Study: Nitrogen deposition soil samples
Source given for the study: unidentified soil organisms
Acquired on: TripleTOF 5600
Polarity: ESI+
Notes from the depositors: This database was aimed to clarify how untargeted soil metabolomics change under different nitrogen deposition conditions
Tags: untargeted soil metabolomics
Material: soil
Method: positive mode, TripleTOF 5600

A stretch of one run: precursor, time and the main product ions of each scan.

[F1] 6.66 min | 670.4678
strong (>30%): 280.265
medium (5-30%): 121.098 133.104 245.232 263.244 298.269 373.206 617.379
weak (<5%): 81.073 109.108 182.157

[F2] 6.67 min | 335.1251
strong (>30%): 335.124
weak (<5%): 201.075

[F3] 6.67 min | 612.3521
strong (>30%): 133.067 145.064 163.074 223.131 317.229 319.243 320.253 355.083 356.078 525.325 571.318
medium (5-30%): 147.078 181.084 280.262 523.185 571.269 589.326 612.352

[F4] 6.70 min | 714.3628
strong (>30%): 107.049 163.074 714.370
medium (5-30%): 75.047 117.091 133.061 145.066 159.076 175.080 235.081 269.106 269.129 325.142 580.347
weak (<5%): 171.087

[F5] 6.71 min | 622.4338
strong (>30%): 320.249 437.333 455.343
medium (5-30%): 111.079 121.101 173.135 189.170 203.171 207.179 215.175 247.164 263.234 296.256 409.362 437.368 455.377 617.330
weak (<5%): 175.142

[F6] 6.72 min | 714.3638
strong (>30%): 163.075 714.355
medium (5-30%): 107.051 133.067 145.062 177.089 269.117 309.152 325.148 419.192 469.202 489.224 611.462
weak (<5%): 70.067 109.099 117.096 147.084 175.072

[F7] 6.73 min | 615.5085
strong (>30%): 318.240
medium (5-30%): 318.305 319.247 320.255
weak (<5%): 316.220 320.272 510.288 597.438

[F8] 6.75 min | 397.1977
strong (>30%): 100.111 102.129 334.203 397.194
medium (5-30%): 119.085
weak (<5%): 87.049 101.062 105.068 109.106

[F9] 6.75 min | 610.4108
strong (>30%): 280.261 355.067
medium (5-30%): 109.102 135.114 154.117 227.159 245.216 263.237 279.227 281.047 296.263 297.265 298.257 298.272 316.227 318.237
weak (<5%): 263.224 267.001

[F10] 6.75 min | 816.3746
strong (>30%): 309.077 816.375
medium (5-30%): 107.050 145.062 163.079 291.071 399.115 563.173
weak (<5%): 325.134

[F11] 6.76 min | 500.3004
strong (>30%): 173.131 391.263 419.260 437.264 447.245 465.268 500.307
medium (5-30%): 119.086 159.113 203.144 227.183 231.133 375.265 401.241
weak (<5%): 107.049 157.104

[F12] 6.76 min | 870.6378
strong (>30%): 558.365
medium (5-30%): 296.267 318.238 445.272 530.362 530.394 559.356
weak (<5%): 318.254 445.291 817.464

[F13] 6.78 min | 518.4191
strong (>30%): 223.168
medium (5-30%): 81.068 109.101 223.193 279.238 296.253 296.266
weak (<5%): 121.101 131.089 477.280

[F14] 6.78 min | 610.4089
strong (>30%): 280.261 355.068
medium (5-30%): 109.099 165.165 197.194 223.158 245.230 263.236 266.999 281.263 298.271 575.305 592.318
weak (<5%): 95.085 175.150 281.230 296.256 334.260

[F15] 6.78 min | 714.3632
strong (>30%): 107.047 145.065 147.077 163.073 181.088 320.256 325.138 661.324
medium (5-30%): 107.054 117.089 121.064 133.063 137.130 189.097 251.105 320.241 337.147 580.344

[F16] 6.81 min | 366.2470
strong (>30%): 133.066 302.223 302.238 320.231 348.239
medium (5-30%): 107.048 219.133 298.198 300.210
weak (<5%): 69.046

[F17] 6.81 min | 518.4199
strong (>30%): 223.171 296.263
medium (5-30%): 279.227 280.272 320.242 320.259 501.328

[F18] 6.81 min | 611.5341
strong (>30%): 263.239 280.261 316.226 318.242
medium (5-30%): 119.085 121.100 161.131 163.073 163.151 200.160 245.227 281.266 281.285 296.263 297.257
weak (<5%): 162.136 210.187 246.234

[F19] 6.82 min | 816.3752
strong (>30%): 309.074 816.372
medium (5-30%): 163.078 291.068 318.236 320.255 399.115 563.162 781.472
weak (<5%): 133.065 189.093 280.254 296.253 321.090 427.119 519.337 649.231 781.334

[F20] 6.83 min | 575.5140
strong (>30%): 245.227 261.216 263.230 279.230 280.265 280.276 445.268 558.373
medium (5-30%): 67.058 81.069 84.084 243.215 278.257 296.268

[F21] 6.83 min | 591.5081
strong (>30%): 279.233 296.259
medium (5-30%): 294.245
weak (<5%): 123.119 223.174 261.221 277.216 320.261

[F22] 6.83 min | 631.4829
strong (>30%): 318.239 319.244 320.254 334.215 334.238 613.421
medium (5-30%): 319.252 321.267 333.199 336.250
weak (<5%): 263.226 277.212

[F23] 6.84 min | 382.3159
strong (>30%): 318.212
medium (5-30%): 89.059 316.183 316.200 334.204 336.222 364.206 364.224 365.299
weak (<5%): 84.960 96.980 109.992 133.088 246.123 314.175 319.213 334.197

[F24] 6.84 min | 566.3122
strong (>30%): 133.062 145.061 325.135 566.311
medium (5-30%): 121.067 147.077 163.072 177.087 177.110 189.091 269.120 280.255
weak (<5%): 109.097 152.041

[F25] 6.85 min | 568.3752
strong (>30%): 84.082 167.117 185.126 273.174 280.261 309.204 559.365
medium (5-30%): 86.095 195.113 196.116 245.214 270.239 273.150 322.204 421.271 550.328 550.359 551.329

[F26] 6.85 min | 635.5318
strong (>30%): 280.263 321.239 338.269
medium (5-30%): 109.100 133.104 175.152 245.227 263.235 275.238 293.252 294.243 296.260 303.234 320.257 338.237
weak (<5%): 161.135 237.152 279.226

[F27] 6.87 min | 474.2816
strong (>30%): 107.084 119.087 133.102 135.080 161.131 457.247 457.332
medium (5-30%): 69.035 105.069 123.077 159.122 167.077 177.126 203.138 233.147 378.285 439.323 457.275

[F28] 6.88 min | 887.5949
strong (>30%): 382.273 495.356 736.497 887.588
medium (5-30%): 242.153 254.213 320.255 352.197 353.179 370.213 375.241 393.245 592.247 623.386 623.419 634.388 840.495 870.553

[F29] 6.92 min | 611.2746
strong (>30%): 296.259 316.219 611.272
medium (5-30%): 261.229 263.238 267.990 279.235 280.266 281.273 297.259 316.237 318.239 356.068 474.233
weak (<5%): 121.099 245.229 261.217 355.061

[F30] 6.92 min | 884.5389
strong (>30%): 296.258 452.241 589.294
medium (5-30%): 279.233 315.207 838.510
weak (<5%): 189.161 283.092 315.122

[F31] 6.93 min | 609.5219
strong (>30%): 279.229 296.259 297.264
medium (5-30%): 95.090 105.072 107.088 120.044 145.101 159.118 163.119 189.159 221.090 261.221 278.248 280.230 296.289 355.074 452.243

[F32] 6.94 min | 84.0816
strong (>30%): 41.042 42.037
medium (5-30%): 43.056 57.936
weak (<5%): 41.029 42.011 68.050

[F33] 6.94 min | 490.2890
strong (>30%): 116.966 195.036
medium (5-30%): 134.979 279.229
weak (<5%): 107.086 118.981 233.150 320.250 454.284 455.347

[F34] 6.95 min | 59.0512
strong (>30%): 43.020
medium (5-30%): 42.015
weak (<5%): 41.040 44.997 53.006

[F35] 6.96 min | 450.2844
strong (>30%): 107.049 133.063 147.080 181.085
medium (5-30%): 91.054 93.072 105.069 121.063 135.113 163.073 165.087 245.134 299.171 320.249 391.203
weak (<5%): 55.056 73.064

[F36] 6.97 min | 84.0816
strong (>30%): 42.037
medium (5-30%): 41.043 43.057 57.935
weak (<5%): 68.048

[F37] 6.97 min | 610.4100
strong (>30%): 263.239 280.263 296.259 355.071
medium (5-30%): 73.049 128.107 175.150 221.086 245.227 267.004 279.222 279.239 297.263 298.271
weak (<5%): 123.113 147.069 179.184 400.999

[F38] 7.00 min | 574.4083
strong (>30%): 149.022 205.085 279.158 279.235 296.255
medium (5-30%): 57.071 95.085 127.108 168.140 169.122 223.096 243.201 308.193 318.236 565.874
weak (<5%): 149.132 227.119 534.379

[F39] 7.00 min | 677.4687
strong (>30%): 334.208 380.206 381.224 631.461 677.470
medium (5-30%): 318.198 318.230 381.194 382.213 382.221 382.247 398.210
weak (<5%): 280.266 319.225 641.437

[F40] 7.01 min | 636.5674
strong (>30%): 296.259 436.330
medium (5-30%): 147.045 148.044 188.144 201.167 279.230 280.269 341.316 390.324 408.326 410.304 426.348 435.326 453.333 454.334 454.351 601.376

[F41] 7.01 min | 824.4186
strong (>30%): 253.084 285.113 323.126 451.150 483.173 483.196 585.250 687.325
medium (5-30%): 137.059 161.061 291.101 425.202 452.153 553.229 585.233 603.257 687.292 705.322

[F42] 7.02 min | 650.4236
strong (>30%): 279.230 296.257 355.330 439.362
medium (5-30%): 60.083 149.131 191.179 203.182 205.194 247.168 318.217 320.246 320.262 353.131 355.360 393.347 415.164 439.348

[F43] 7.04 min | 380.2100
strong (>30%): 334.210
medium (5-30%): 84.965 102.130 202.084 332.189 380.205
weak (<5%): 123.011 194.080 203.085

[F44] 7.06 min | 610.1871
strong (>30%): 221.087 280.258 296.256 297.258 355.067 610.178
medium (5-30%): 73.046 147.063 149.020 267.002 281.052 293.229 313.184 326.957 331.175 355.049 400.982 547.274

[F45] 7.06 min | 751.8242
strong (>30%): 69.035 155.068 383.098
medium (5-30%): 89.061 453.158 469.139 711.286 735.477 735.505
weak (<5%): 133.084

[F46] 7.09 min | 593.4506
strong (>30%): 296.258
medium (5-30%): 141.127 183.138 261.219 278.249 279.232 280.262
weak (<5%): 95.086 121.100 224.202 243.211 245.225 251.236 263.236

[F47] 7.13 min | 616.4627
strong (>30%): 318.239 319.244
medium (5-30%): 320.253 321.261 616.457
weak (<5%): 280.267 599.438

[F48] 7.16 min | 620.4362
strong (>30%): 603.404
medium (5-30%): 57.073 89.059 133.086 177.116 233.192 275.241 277.204 277.218 279.229 296.256 320.249 321.247 447.247
weak (<5%): 45.042 89.066 135.072 491.291

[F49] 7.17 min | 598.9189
strong (>30%): 86.097 167.118 168.137 195.113 308.200 421.276 534.365 572.882 573.390
medium (5-30%): 84.083 280.204 393.289 421.293 427.295 498.330 516.364 590.371 593.392

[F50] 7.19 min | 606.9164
strong (>30%): 168.137 296.250 308.193 421.273 581.359 589.883
medium (5-30%): 86.094 86.102 109.103

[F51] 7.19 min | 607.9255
strong (>30%): 296.257
medium (5-30%): 86.097 167.114 195.113 227.182 278.252 279.234 308.198 405.311 423.322 469.342 498.331 534.375 572.886 573.384
weak (<5%): 168.135 261.226 510.363

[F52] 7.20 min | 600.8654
strong (>30%): 600.868
medium (5-30%): 84.080 195.112 308.196 591.871
weak (<5%): 74.063 86.095 167.117 168.142 227.193 421.271 534.336 578.846 583.876

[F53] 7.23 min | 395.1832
strong (>30%): 395.180
medium (5-30%): 100.112 338.145 377.301
weak (<5%): 119.091 121.101 133.063 296.262 349.225

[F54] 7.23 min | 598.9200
strong (>30%): 86.099 167.116 308.199 397.263 421.278 534.361 572.882
medium (5-30%): 84.082 168.138 195.114 296.200 298.227 314.212 427.293 498.322 510.350 522.380 573.378

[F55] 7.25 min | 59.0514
strong (>30%): 43.020
medium (5-30%): 42.012 42.893 59.049
weak (<5%): 41.040 44.025 51.996 53.008

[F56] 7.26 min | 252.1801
strong (>30%): 73.030 89.061 101.095
medium (5-30%): 45.037 55.058
weak (<5%): 83.086

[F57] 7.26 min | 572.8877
strong (>30%): 84.082 86.097 167.116 168.137 195.110 308.198 421.281 516.342 534.376
medium (5-30%): 199.175 298.218 314.224 393.298 397.275 421.265 421.301 506.366 572.879

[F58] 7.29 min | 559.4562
strong (>30%): 469.401 487.412 505.425 523.431
medium (5-30%): 81.074 95.090 135.119 147.115 153.130 161.130 175.151 217.198 235.202 253.212 271.224 523.466 541.420 541.481

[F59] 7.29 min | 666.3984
strong (>30%): 177.125 219.142 296.260
medium (5-30%): 80.050 121.064 147.118 296.247 306.128 631.395 666.401
weak (<5%): 177.056 178.055

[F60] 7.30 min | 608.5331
strong (>30%): 296.258
medium (5-30%): 233.222 261.219 279.229 405.308 433.310 451.321
weak (<5%): 81.070 95.085 121.100 127.110 135.116 169.122 173.133 189.169 243.208 279.250 469.336

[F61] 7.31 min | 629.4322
strong (>30%): 334.214
medium (5-30%): 105.069 141.094 227.177 280.257 308.197 314.213 318.240 319.246 320.243 330.330 331.344 573.385 588.247 611.403 612.401
weak (<5%): 333.266 422.286

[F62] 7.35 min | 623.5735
strong (>30%): 189.163 263.233 280.267 291.272 298.273 308.298
medium (5-30%): 95.087 133.101 137.093 153.131 163.151 197.154 214.181 245.222 273.256 310.320 328.328 614.413

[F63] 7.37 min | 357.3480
strong (>30%): 60.083
medium (5-30%): 67.057 69.072 83.088 91.056 95.085 97.097 111.080 161.133 163.148 263.240 298.281
weak (<5%): 81.073 198.186

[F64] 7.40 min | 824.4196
strong (>30%): 321.113 339.119 441.188 483.167 527.324 543.251 585.234 585.255 603.250 687.316 705.303 807.451 824.410
medium (5-30%): 179.067 323.122 483.194 553.220 807.494

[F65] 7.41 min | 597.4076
strong (>30%): 245.226 263.235 280.263 282.270 298.270 597.412
medium (5-30%): 165.122 176.155 184.165 198.183 200.162 281.257 282.251 299.275 300.276 421.262 562.350 579.892

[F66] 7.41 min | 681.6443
strong (>30%): 645.624
medium (5-30%): 356.349 381.379 645.662 663.614 681.652
weak (<5%): 663.637

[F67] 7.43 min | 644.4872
strong (>30%): 318.243 319.234 320.254 347.219 347.327 348.283 627.436 644.485
medium (5-30%): 86.095 159.128 280.263 302.193 321.270 345.239 346.332 347.278 455.363 584.308

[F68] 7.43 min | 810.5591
strong (>30%): 810.550
medium (5-30%): 89.061 133.086 793.493 793.528
weak (<5%): 85.101 87.047 177.112 179.072 209.119 247.207 273.223 308.283 320.256 390.238 512.288 793.558

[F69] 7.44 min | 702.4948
strong (>30%): 385.330 666.598
medium (5-30%): 105.071 117.069 227.199 384.332 386.352 390.236 401.349 401.379 402.350 402.366 403.367 667.630 684.616 685.627 702.501
weak (<5%): 403.277

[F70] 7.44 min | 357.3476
strong (>30%): 60.082 81.072 88.072 115.050 230.103 296.295
medium (5-30%): 41.044 95.084 107.084

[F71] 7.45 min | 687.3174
strong (>30%): 133.066 147.079 163.087 199.075 298.264 345.159 373.203 390.224 390.259 585.263
medium (5-30%): 97.103 125.132 137.063 181.083 298.284 483.187

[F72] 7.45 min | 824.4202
strong (>30%): 163.073 425.197 483.176 553.215 585.259 687.312 807.486 824.424
medium (5-30%): 131.048 161.058 179.072 199.078 321.122 339.124 451.148 451.162 526.255 705.336

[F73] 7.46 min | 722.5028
strong (>30%): 705.498 722.513
medium (5-30%): 71.086 89.062 131.073 133.090 175.096 177.111 247.195 291.217 291.230 291.239 379.274 705.375
weak (<5%): 85.061

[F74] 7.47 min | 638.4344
strong (>30%): 308.294 324.301
medium (5-30%): 109.100 119.086 245.229 291.260 297.262 326.307 620.465
weak (<5%): 123.081
